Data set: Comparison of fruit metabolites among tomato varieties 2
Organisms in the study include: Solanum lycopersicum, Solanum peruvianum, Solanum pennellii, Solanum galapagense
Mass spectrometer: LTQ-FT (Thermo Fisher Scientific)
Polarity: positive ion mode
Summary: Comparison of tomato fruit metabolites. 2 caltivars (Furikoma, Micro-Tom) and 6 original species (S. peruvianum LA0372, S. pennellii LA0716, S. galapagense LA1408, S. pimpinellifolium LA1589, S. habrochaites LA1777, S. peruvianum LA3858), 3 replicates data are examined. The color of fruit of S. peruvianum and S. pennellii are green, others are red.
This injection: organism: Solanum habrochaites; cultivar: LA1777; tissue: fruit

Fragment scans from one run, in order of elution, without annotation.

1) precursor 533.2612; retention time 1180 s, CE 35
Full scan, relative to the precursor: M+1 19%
[{285.3396, 5}; {299.1825, 6}; {307.2867, 3}; {308.3314, 5}; {322.2163, 3}; {340.0755, 11}; {341.2029, 70}; {351.2627, 4}; {353.2402, 18}; {359.3384, 10}; {371.0046, 100}; {373.2887, 4}; {386.6594, 4}; {413.4642, 8}; {422.2749, 4}; {430.1610, 5}; {437.3171, 19}; {442.0162, 3}; {447.9191, 7}; {452.2781, 6}; {466.8029, 7}; {475.1970, 7}; {487.2444, 5}; {497.3456, 17}; {498.0596, 3}; {500.1443, 13}; {501.3235, 12}; {514.5671, 10}; {515.4130, 31}; {516.6665, 10}; {517.5254, 3}; {523.1930, 4}; {523.9870, 19}; {524.9717, 3}]

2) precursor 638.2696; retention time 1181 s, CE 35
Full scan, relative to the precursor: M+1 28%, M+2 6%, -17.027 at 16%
[{222.8987, 4}; {241.1226, 7}; {259.0318, 11}; {271.0892, 9}; {289.1784, 5}; {294.9972, 95}; {324.9597, 100}; {390.2985, 8}; {420.7924, 7}; {455.8074, 4}; {456.6977, 37}; {620.3037, 4}]

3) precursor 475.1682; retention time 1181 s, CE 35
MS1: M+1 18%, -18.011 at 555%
[{167.1017, 15}; {195.1229, 42}; {207.1417, 21}; {221.8553, 15}; {243.1881, 55}; {294.0937, 30}; {295.0550, 74}; {307.0605, 15}; {313.0648, 100}; {325.9667, 16}; {331.0890, 15}; {337.1777, 16}; {344.1506, 48}; {362.4491, 19}; {368.4271, 31}; {376.2057, 32}; {378.8637, 33}; {379.6593, 17}; {381.2796, 25}; {387.3948, 17}; {393.7871, 13}; {402.4176, 41}; {414.7822, 77}; {416.0555, 38}; {417.8943, 30}; {432.2281, 14}; {439.2515, 28}; {440.3755, 14}; {443.2422, 39}; {444.9430, 24}; {452.0400, 24}; {457.1837, 81}; {458.0275, 51}; {460.1034, 39}; {465.9166, 59}; {466.8820, 88}]

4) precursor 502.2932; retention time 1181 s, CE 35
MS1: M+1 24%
[{179.1232, 6}; {236.1720, 100}; {250.1905, 8}; {307.2250, 4}; {484.2588, 8}; {485.2431, 24}]

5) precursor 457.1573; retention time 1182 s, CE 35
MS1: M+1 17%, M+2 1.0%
[{137.1505, 7}; {144.1424, 19}; {148.8395, 6}; {175.1088, 13}; {191.1600, 5}; {204.1483, 11}; {205.1652, 10}; {206.9192, 20}; {223.2421, 15}; {246.2037, 11}; {249.1624, 7}; {258.9747, 8}; {261.0007, 17}; {265.1411, 9}; {275.3021, 8}; {291.2774, 11}; {294.9782, 80}; {295.8643, 23}; {300.9919, 16}; {303.1055, 10}; {325.1543, 100}; {337.2347, 9}; {354.3307, 6}; {364.6733, 16}; {369.1497, 8}; {388.9637, 8}; {395.2772, 14}; {399.4207, 5}; {406.3433, 7}; {413.3426, 10}; {414.2921, 9}; {421.2401, 20}; {425.3052, 22}; {439.2256, 99}; {439.9940, 16}; {440.8275, 18}]

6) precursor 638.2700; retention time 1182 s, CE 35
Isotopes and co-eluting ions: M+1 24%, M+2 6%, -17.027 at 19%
[{240.9636, 7}; {259.0912, 11}; {270.8879, 9}; {288.8990, 7}; {294.9797, 76}; {324.9975, 100}; {390.3211, 8}; {420.3597, 3}; {456.6909, 35}; {620.3475, 4}]

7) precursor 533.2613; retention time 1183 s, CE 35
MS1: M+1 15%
[{179.1541, 15}; {209.1618, 22}; {249.1129, 14}; {268.1448, 14}; {285.2098, 51}; {312.0996, 8}; {317.2402, 8}; {323.0826, 31}; {341.2355, 58}; {353.2076, 9}; {359.0009, 10}; {369.8229, 26}; {371.1065, 100}; {412.2744, 7}; {427.4133, 15}; {428.3265, 9}; {436.9165, 27}; {443.2719, 16}; {444.9039, 15}; {452.5365, 13}; {466.3011, 14}; {467.4183, 14}; {468.9888, 11}; {471.7646, 12}; {479.3773, 10}; {488.9581, 9}; {497.8145, 27}; {501.2829, 52}; {501.9886, 18}; {504.7200, 46}; {506.3561, 7}; {514.7751, 19}; {515.3751, 44}; {516.4991, 14}; {524.3841, 25}; {524.9890, 8}]

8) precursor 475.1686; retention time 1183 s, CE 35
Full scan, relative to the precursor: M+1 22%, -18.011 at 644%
[{145.0483, 12}; {147.0988, 18}; {166.1581, 12}; {177.0509, 13}; {195.1803, 65}; {204.1870, 9}; {243.1116, 10}; {250.0310, 9}; {282.0786, 11}; {294.9829, 9}; {296.1803, 9}; {306.2587, 13}; {313.0768, 77}; {325.2260, 9}; {332.7043, 20}; {333.3049, 19}; {337.1447, 8}; {344.2346, 21}; {345.0247, 15}; {349.9572, 8}; {357.1304, 22}; {372.8784, 10}; {373.8706, 22}; {386.9984, 16}; {393.6716, 27}; {394.4367, 25}; {399.4381, 17}; {409.9198, 12}; {410.9365, 17}; {414.3123, 23}; {428.2576, 13}; {439.7108, 44}; {457.3528, 100}; {458.3186, 13}; {466.0096, 53}; {466.8946, 14}]

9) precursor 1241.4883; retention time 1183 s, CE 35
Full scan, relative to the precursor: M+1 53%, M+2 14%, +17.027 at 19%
[{593.3380, 7}; {886.2119, 4}; {928.0963, 4}; {1003.5874, 3}; {1019.6174, 19}; {1048.1117, 5}; {1049.2531, 4}; {1078.6572, 15}; {1089.3601, 3}; {1180.4602, 26}; {1181.4678, 100}; {1217.9340, 6}; {1223.4851, 4}]

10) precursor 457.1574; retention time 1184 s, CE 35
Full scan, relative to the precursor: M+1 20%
[{143.1885, 9}; {158.1352, 7}; {163.1447, 8}; {177.1778, 9}; {205.1111, 34}; {225.1167, 14}; {227.2586, 7}; {256.3100, 12}; {261.0000, 23}; {270.9405, 7}; {279.2027, 11}; {295.0930, 77}; {307.2629, 7}; {314.3307, 35}; {315.2521, 6}; {318.1972, 6}; {325.0717, 20}; {333.2532, 6}; {334.9931, 11}; {337.1896, 17}; {340.2173, 19}; {351.2984, 26}; {369.7907, 29}; {390.0276, 9}; {395.4351, 25}; {396.0649, 8}; {397.1338, 14}; {409.3282, 9}; {413.1276, 87}; {420.4757, 23}; {421.3683, 6}; {425.3019, 17}; {426.0869, 7}; {439.1897, 100}; {440.2125, 41}; {441.1327, 9}]

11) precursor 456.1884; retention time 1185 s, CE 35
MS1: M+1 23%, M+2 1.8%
[{162.1180, 8}; {186.1518, 9}; {204.1994, 43}; {276.1883, 8}; {288.0311, 4}; {294.0850, 17}; {306.1261, 22}; {324.1285, 20}; {336.0582, 7}; {366.0982, 5}; {420.1168, 11}; {438.2288, 100}]

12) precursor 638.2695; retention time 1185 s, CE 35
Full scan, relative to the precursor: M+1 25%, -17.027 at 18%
[{240.9697, 7}; {258.8961, 14}; {271.0645, 7}; {288.8450, 9}; {295.1059, 82}; {324.9463, 100}; {390.2382, 11}; {420.9216, 5}; {456.0899, 4}; {456.7665, 35}; {500.3820, 4}; {606.2214, 3}; {620.2825, 6}]

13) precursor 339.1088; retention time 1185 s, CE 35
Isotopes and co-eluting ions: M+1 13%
[{119.1189, 3}; {147.0599, 100}]

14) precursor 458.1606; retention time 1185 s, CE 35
[{144.0669, 5}; {164.1311, 7}; {204.0972, 17}; {233.1216, 12}; {252.2652, 8}; {268.1674, 3}; {272.1346, 5}; {278.1272, 17}; {288.0659, 8}; {293.9293, 12}; {296.2236, 6}; {299.7201, 3}; {308.1468, 15}; {309.9073, 6}; {326.2072, 15}; {327.0883, 10}; {330.6707, 4}; {337.9761, 11}; {338.9028, 6}; {344.0510, 3}; {349.9430, 4}; {363.9095, 5}; {368.1816, 5}; {370.1979, 8}; {377.1280, 18}; {380.9692, 3}; {382.2531, 5}; {413.1711, 8}; {414.1235, 23}; {423.1293, 6}; {426.3396, 18}; {427.1672, 4}; {430.1236, 4}; {440.0365, 100}; {441.0516, 18}; {448.5218, 4}]

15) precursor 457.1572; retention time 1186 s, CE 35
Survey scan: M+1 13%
[{161.1007, 9}; {162.0618, 14}; {163.1741, 8}; {164.1404, 4}; {189.0984, 4}; {206.9059, 4}; {225.2385, 9}; {255.2804, 9}; {259.1084, 8}; {286.9853, 5}; {294.3232, 10}; {295.3598, 14}; {302.2553, 16}; {314.2394, 4}; {317.2339, 12}; {325.3013, 46}; {331.1736, 9}; {355.2874, 5}; {357.0589, 6}; {358.7029, 18}; {360.2813, 6}; {367.2166, 4}; {369.3759, 10}; {396.9877, 3}; {411.2707, 11}; {413.1891, 78}; {414.0790, 14}; {425.2411, 18}; {428.2753, 7}; {432.1223, 21}; {437.5314, 11}; {439.1552, 100}; {440.2246, 4}; {441.8018, 39}; {448.7821, 9}]

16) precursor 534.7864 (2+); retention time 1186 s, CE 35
[{210.1711, 3}; {286.1420, 100}; {287.1360, 10}; {354.0594, 10}; {372.1273, 23}; {490.2463, 3}; {502.3405, 12}; {516.0577, 25}; {517.1799, 38}; {518.1714, 4}; {594.3903, 5}]

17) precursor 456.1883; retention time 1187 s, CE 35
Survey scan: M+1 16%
[{186.0067, 8}; {204.1024, 43}; {276.1815, 28}; {294.1175, 19}; {306.3005, 33}; {314.1828, 3}; {324.1225, 20}; {336.0155, 12}; {348.2256, 6}; {360.2912, 8}; {366.1014, 8}; {420.2053, 22}; {420.9353, 4}; {424.1812, 15}; {427.9381, 5}; {438.1584, 100}]

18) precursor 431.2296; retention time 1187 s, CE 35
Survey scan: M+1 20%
[{125.1037, 6}; {137.0692, 12}; {205.2094, 12}; {213.0197, 4}; {233.2325, 74}; {234.0597, 19}; {242.8751, 19}; {248.2957, 4}; {250.2669, 7}; {251.1923, 23}; {269.1266, 100}; {283.1301, 4}; {291.3048, 11}; {293.0227, 13}; {294.2943, 8}; {299.9675, 10}; {311.3382, 4}; {319.1929, 6}; {334.2362, 4}; {341.3928, 14}; {345.1071, 6}; {353.1950, 16}; {355.2630, 4}; {359.3867, 8}; {371.2928, 5}; {374.3210, 6}; {384.3093, 4}; {385.1875, 54}; {386.0196, 6}; {388.7997, 20}; {395.4193, 7}; {396.7766, 7}; {404.0513, 6}; {412.9170, 68}; {413.6671, 13}; {421.8604, 13}]

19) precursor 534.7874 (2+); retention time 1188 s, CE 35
[{209.3664, 7}; {210.2679, 9}; {286.2018, 100}; {287.2733, 6}; {342.1172, 4}; {354.1440, 29}; {370.2731, 3}; {371.3171, 6}; {372.1106, 42}; {438.4059, 4}; {447.9396, 6}; {502.3586, 5}; {516.1188, 52}; {517.0999, 24}; {525.8401, 3}; {594.4079, 3}; {801.3472, 4}]

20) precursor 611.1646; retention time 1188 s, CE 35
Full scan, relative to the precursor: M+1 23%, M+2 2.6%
[{195.0882, 12}; {196.1104, 6}; {236.1754, 6}; {237.2348, 3}; {287.1083, 7}; {365.2037, 6}; {366.1982, 12}; {368.2579, 6}; {369.2366, 8}; {397.3342, 45}; {398.3054, 90}; {399.2980, 13}; {436.2155, 6}; {437.2036, 11}; {448.2389, 39}; {449.2194, 100}; {450.2001, 17}; {578.2377, 29}; {579.2778, 7}; {592.3330, 7}; {593.2503, 5}]

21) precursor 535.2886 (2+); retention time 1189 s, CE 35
[{179.3235, 7}; {233.1279, 7}; {286.1136, 69}; {287.0888, 100}; {322.1443, 10}; {325.1472, 13}; {354.0927, 9}; {354.9122, 16}; {371.5711, 12}; {372.3987, 16}; {373.1512, 46}; {401.7755, 15}; {409.3263, 7}; {430.0647, 10}; {438.9970, 30}; {454.0098, 16}; {456.2983, 20}; {457.2997, 8}; {461.4062, 17}; {464.6352, 11}; {469.1156, 8}; {477.8409, 10}; {485.8770, 12}; {489.4623, 10}; {512.3842, 12}; {517.2348, 81}; {518.4165, 51}; {521.0241, 8}; {525.8293, 14}; {594.7577, 15}; {680.3693, 10}; {686.1492, 7}; {736.3187, 43}; {750.6774, 7}; {765.2687, 17}; {1032.4509, 18}]

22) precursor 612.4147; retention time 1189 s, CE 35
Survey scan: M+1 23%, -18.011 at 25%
[{268.1122, 21}; {287.0716, 13}; {288.0549, 10}; {397.1533, 3}; {398.2073, 6}; {399.3005, 9}; {400.2726, 10}; {430.1197, 14}; {432.1628, 4}; {449.3765, 12}; {450.1387, 100}; {451.2863, 13}; {580.2532, 8}; {594.0817, 5}]

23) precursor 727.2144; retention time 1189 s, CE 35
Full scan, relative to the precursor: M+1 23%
[{287.1469, 100}; {329.0475, 4}; {419.1180, 8}; {432.9696, 3}; {449.0667, 17}; {461.1970, 3}; {565.1324, 4}; {581.0650, 12}; {594.9639, 19}; {708.4905, 7}; {709.2861, 5}]

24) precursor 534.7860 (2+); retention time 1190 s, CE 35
[{191.1526, 3}; {209.1508, 10}; {210.2337, 7}; {268.3770, 3}; {286.1511, 40}; {287.1090, 7}; {353.6022, 6}; {354.2637, 35}; {370.1146, 4}; {371.2636, 16}; {372.1744, 100}; {516.0148, 69}; {517.0965, 12}; {594.2109, 5}]

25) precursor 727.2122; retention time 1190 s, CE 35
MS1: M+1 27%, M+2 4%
[{287.1220, 100}; {329.2126, 5}; {419.1046, 9}; {433.0511, 6}; {449.0124, 16}; {472.8738, 3}; {581.0710, 14}; {594.4218, 6}; {595.1052, 17}; {605.2756, 3}; {708.3433, 8}; {709.3453, 11}]

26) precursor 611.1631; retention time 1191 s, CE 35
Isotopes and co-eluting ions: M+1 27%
[{195.0497, 14}; {196.1713, 6}; {236.2426, 7}; {365.2548, 7}; {366.2721, 11}; {368.2410, 6}; {369.1904, 10}; {397.2371, 43}; {398.2408, 98}; {399.3104, 15}; {436.1580, 7}; {437.1028, 12}; {448.1736, 42}; {449.1798, 100}; {450.2701, 19}; {578.1650, 34}; {579.2994, 9}; {592.3375, 7}; {593.2646, 6}]

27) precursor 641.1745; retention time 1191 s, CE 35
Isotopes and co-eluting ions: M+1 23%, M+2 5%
[{317.0701, 100}; {333.1543, 5}; {359.1512, 6}; {429.1612, 9}; {461.0953, 10}; {479.0226, 46}; {613.2888, 9}; {623.1448, 7}]

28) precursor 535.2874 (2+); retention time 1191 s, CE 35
[{286.1801, 5}; {287.2574, 5}; {316.1340, 4}; {354.2422, 9}; {355.3033, 27}; {371.3564, 8}; {372.3591, 40}; {373.2459, 100}; {430.6894, 4}; {439.0365, 6}; {447.9845, 3}; {453.8265, 3}; {464.2296, 5}; {498.8701, 9}; {517.0228, 72}; {518.0779, 6}; {518.9390, 3}; {525.9284, 8}; {577.3820, 5}; {594.3970, 7}; {595.3619, 9}; {736.2938, 4}]

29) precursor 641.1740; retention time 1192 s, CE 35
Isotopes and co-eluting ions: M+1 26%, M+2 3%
[{317.1917, 100}; {333.0081, 6}; {359.1474, 5}; {397.2082, 4}; {429.2001, 10}; {461.1668, 7}; {479.0441, 49}; {613.2296, 16}; {623.3286, 6}]

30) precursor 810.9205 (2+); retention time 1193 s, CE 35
[{308.2664, 4}; {666.0678, 21}; {671.3899, 4}; {679.8156, 47}; {680.4359, 40}; {722.3527, 12}; {723.0820, 13}; {727.6116, 9}; {728.4602, 4}; {736.2702, 100}; {736.9669, 90}; {780.3113, 3}; {788.1177, 28}; {789.0458, 4}; {793.1243, 9}; {793.7927, 6}; {801.7166, 5}; {994.4580, 7}; {1065.5304, 12}; {1066.4990, 6}; {1136.5862, 3}; {1164.5038, 28}; {1165.4902, 15}; {1166.5577, 3}; {1221.4924, 15}; {1222.5166, 7}]

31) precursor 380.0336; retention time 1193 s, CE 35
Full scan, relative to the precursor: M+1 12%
[{311.9476, 100}]

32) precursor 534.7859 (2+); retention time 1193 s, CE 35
[{354.1671, 21}; {370.1667, 6}; {371.3133, 14}; {372.2261, 100}; {516.0089, 31}; {594.2156, 7}]

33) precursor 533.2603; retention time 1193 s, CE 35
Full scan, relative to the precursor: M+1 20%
[{370.1777, 41}; {371.1513, 100}; {515.1214, 6}]

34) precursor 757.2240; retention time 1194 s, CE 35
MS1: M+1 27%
[{252.2279, 8}; {255.1881, 6}; {293.1524, 6}; {301.9648, 5}; {317.1273, 100}; {323.3039, 11}; {324.3063, 5}; {383.2034, 5}; {449.2354, 8}; {462.2362, 5}; {479.0959, 17}; {487.2616, 4}; {505.2960, 4}; {518.3549, 4}; {535.1601, 6}; {543.5153, 7}; {544.3925, 7}; {560.8899, 4}; {561.6426, 5}; {562.3088, 8}; {577.5422, 3}; {595.0083, 9}; {600.3899, 4}; {611.0477, 14}; {624.9741, 20}; {627.9194, 5}; {648.8817, 4}; {724.0931, 6}; {725.1512, 4}; {738.3776, 46}; {739.2608, 29}]

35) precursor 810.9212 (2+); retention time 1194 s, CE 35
[{666.0508, 13}; {680.0806, 48}; {680.9006, 5}; {722.5545, 12}; {727.6197, 4}; {736.5847, 100}; {737.4631, 8}; {787.8137, 9}; {788.6030, 10}; {793.0896, 9}; {794.1594, 3}; {801.5024, 3}; {994.3207, 4}; {1065.4709, 7}; {1164.5476, 14}; {1165.5586, 10}; {1221.5215, 7}; {1222.4824, 5}]

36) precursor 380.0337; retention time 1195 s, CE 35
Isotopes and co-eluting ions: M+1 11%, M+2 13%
[{311.9267, 100}]

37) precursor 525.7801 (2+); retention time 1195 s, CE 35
[{192.1998, 14}; {202.3297, 18}; {204.2227, 40}; {214.2160, 19}; {218.4809, 24}; {219.3004, 68}; {220.2392, 29}; {232.1256, 100}; {233.1775, 17}; {234.2214, 34}; {235.1285, 19}; {237.1154, 27}; {263.2709, 16}; {275.1459, 42}; {277.0742, 24}; {289.0907, 51}; {291.3237, 32}; {292.3381, 16}; {294.2467, 98}; {310.9957, 14}; {320.3416, 34}; {362.1962, 19}; {363.2223, 45}; {426.2747, 20}; {442.8169, 15}; {444.2297, 18}; {450.0311, 20}; {468.2989, 39}; {469.4207, 25}; {481.4094, 29}; {489.4586, 23}; {493.2416, 16}; {507.1616, 94}; {508.3402, 67}; {509.5655, 56}; {516.2796, 37}]

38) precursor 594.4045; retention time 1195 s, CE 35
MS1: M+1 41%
[{255.2435, 6}; {576.3831, 100}]

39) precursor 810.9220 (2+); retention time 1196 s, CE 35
[{308.1610, 4}; {439.1354, 3}; {538.3546, 3}; {666.0677, 21}; {679.7589, 43}; {680.4638, 39}; {722.5544, 20}; {727.9942, 6}; {736.2776, 100}; {736.9708, 79}; {788.2341, 31}; {793.1739, 12}; {793.8749, 4}; {801.4547, 5}; {994.5225, 4}; {995.4140, 3}; {1065.4624, 11}; {1066.4187, 8}; {1164.4517, 27}; {1165.5459, 15}; {1166.6301, 3}; {1221.4983, 10}; {1222.5469, 7}]

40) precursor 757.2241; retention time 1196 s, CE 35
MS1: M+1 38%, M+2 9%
[{222.2138, 9}; {251.2701, 6}; {252.1845, 25}; {253.1711, 7}; {255.2220, 8}; {273.2715, 10}; {293.0901, 23}; {294.1789, 12}; {317.1593, 100}; {323.2268, 28}; {324.2743, 21}; {383.1074, 7}; {432.3828, 18}; {433.4321, 6}; {449.0231, 12}; {463.0101, 6}; {478.8724, 8}; {488.1063, 6}; {505.3580, 6}; {534.4289, 9}; {535.3379, 25}; {544.3085, 21}; {561.3959, 9}; {562.2779, 28}; {565.1918, 6}; {573.1296, 6}; {574.3595, 6}; {592.2719, 10}; {593.3746, 7}; {594.6022, 11}; {611.0414, 14}; {624.8972, 8}; {725.0548, 6}; {738.2913, 40}; {739.2579, 36}; {740.1980, 12}]
